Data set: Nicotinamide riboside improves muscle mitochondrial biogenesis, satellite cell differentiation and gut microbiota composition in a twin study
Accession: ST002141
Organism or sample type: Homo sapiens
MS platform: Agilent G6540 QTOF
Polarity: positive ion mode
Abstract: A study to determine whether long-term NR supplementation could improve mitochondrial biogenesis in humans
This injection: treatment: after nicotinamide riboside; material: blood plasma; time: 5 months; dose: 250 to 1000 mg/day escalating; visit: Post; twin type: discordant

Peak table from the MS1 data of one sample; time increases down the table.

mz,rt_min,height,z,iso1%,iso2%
538.539,7.94,4.1e2,-,-,-
147.076,7.94,4.0e2,-,-,-
239.081,7.94,3.8e2,-,-,-
148.111,7.94,3.7e2,-,-,-
263.087,7.95,2.3e3,-,-,-
438.379,7.95,1.6e3,-,-,-
382.882,7.95,1.3e3,-,-,-
366.909,7.95,9.8e2,-,-,-
235.094,7.95,8.9e2,-,-,-
381.875,7.95,8.2e2,-,-,-
308.915,7.95,7.3e2,-,-,-
336.323,7.95,6.7e2,-,-,-
146.081,7.95,5.4e2,-,-,-
312.364,7.95,5.3e2,-,-,-
160.059,7.95,5.2e2,-,-,-
507.786,7.95,4.9e2,-,-,-
395.168,7.95,4.5e2,-,-,-
340.350,7.95,4.3e2,-,-,-
262.889,7.95,3.9e2,-,-,-
276.196,7.96,9.5e2,-,-,-
276.964,7.97,5.8e2,-,-,-
350.324,7.98,7.5e2,-,-,-
218.975,7.98,5.9e2,-,-,-
279.164,7.98,5.0e2,-,-,-
707.490,7.98,4.4e2,-,-,-
165.112,7.98,4.3e2,-,-,-
428.382,7.98,4.1e2,-,-,-
229.198,7.99,4.1e2,-,-,-
571.461,7.99,3.7e2,-,-,-
272.233,8.00,5.5e2,-,-,-
377.326,8.00,4.8e2,-,-,-
241.033,8.01,4.7e2,-,-,-
181.170,8.01,4.4e2,-,-,-
139.049,8.01,4.3e2,-,-,-
242.223,8.02,5.5e2,-,-,-
313.871,8.02,4.7e2,-,-,-
658.509,8.02,4.5e2,-,-,-
679.509,8.02,4.3e2,-,-,-
378.322,8.02,3.8e2,-,-,-
424.363,8.04,9.4e2,-,-,-
227.173,8.04,7.4e2,-,-,-
184.985,8.04,3.6e2,-,-,-
413.265,8.04,3.6e2,-,-,-
122.054,8.06,1.4e3,-,-,-
527.434,8.06,6.2e2,-,-,-
336.317,8.06,5.9e2,-,-,-
203.065,8.06,5.7e2,-,-,-
226.182,8.06,4.1e2,-,-,-
340.351,8.06,4.1e2,-,-,-
104.071,8.07,9.4e2,-,-,-
322.285,8.07,6.7e2,-,-,-
123.056,8.07,4.2e2,-,-,-
198.128,8.08,2.1e3,-,-,-
145.986,8.08,6.4e2,-,-,-
346.010,8.08,5.4e2,-,-,-
251.182,8.08,4.2e2,-,-,-
181.132,8.08,4.1e2,-,-,-
157.169,8.09,7.0e2,-,-,-
708.507,8.09,6.1e2,-,-,-
141.958,8.09,5.4e2,-,-,-
208.133,8.11,6.0e2,-,-,-
325.202,8.12,6.1e2,-,-,-
312.360,8.12,4.8e2,-,-,-
193.142,8.13,4.8e2,-,-,-
124.039,8.13,3.7e2,-,-,-
64.015,8.14,1.6e3,-,-,-
578.791,8.14,9.2e2,-,-,-
271.918,8.14,4.8e2,-,-,-
311.314,8.14,4.7e2,-,-,-
646.777,8.14,4.2e2,-,-,-
344.876,8.15,2.3e3,-,-,-
448.835,8.15,1.9e3,-,-,-
359.902,8.15,1.4e3,-,-,-
474.833,8.15,1.3e3,-,-,-
385.901,8.15,1.1e3,-,-,-
413.267,8.15,5.8e2,-,-,-
552.790,8.15,5.3e2,-,-,-
412.862,8.15,4.3e2,-,-,-
453.889,8.15,3.8e2,-,-,-
84.959,8.16,1.9e3,-,-,-
323.932,8.16,1.1e3,-,-,-
225.132,8.16,6.7e2,-,-,-
427.890,8.16,6.4e2,-,-,-
364.957,8.16,4.8e2,-,-,-
464.810,8.16,4.3e2,-,-,-
178.123,8.16,3.8e2,-,-,-
282.905,8.17,1.5e3,-,-,-
222.114,8.18,5.6e2,-,-,-
391.859,8.18,4.1e2,-,-,-
150.112,8.18,4.0e2,-,-,-
386.864,8.19,9.9e2,-,-,-
307.911,8.19,8.9e2,-,-,-
193.972,8.20,9.4e2,-,-,-
245.915,8.20,5.0e2,-,-,-
584.472,8.20,4.5e2,-,-,-
364.341,8.21,7.4e2,-,-,-
600.468,8.21,4.8e2,-,-,-
243.288,8.22,5.5e2,-,-,-
212.145,8.23,7.0e2,-,-,-
571.462,8.23,4.8e2,-,-,-
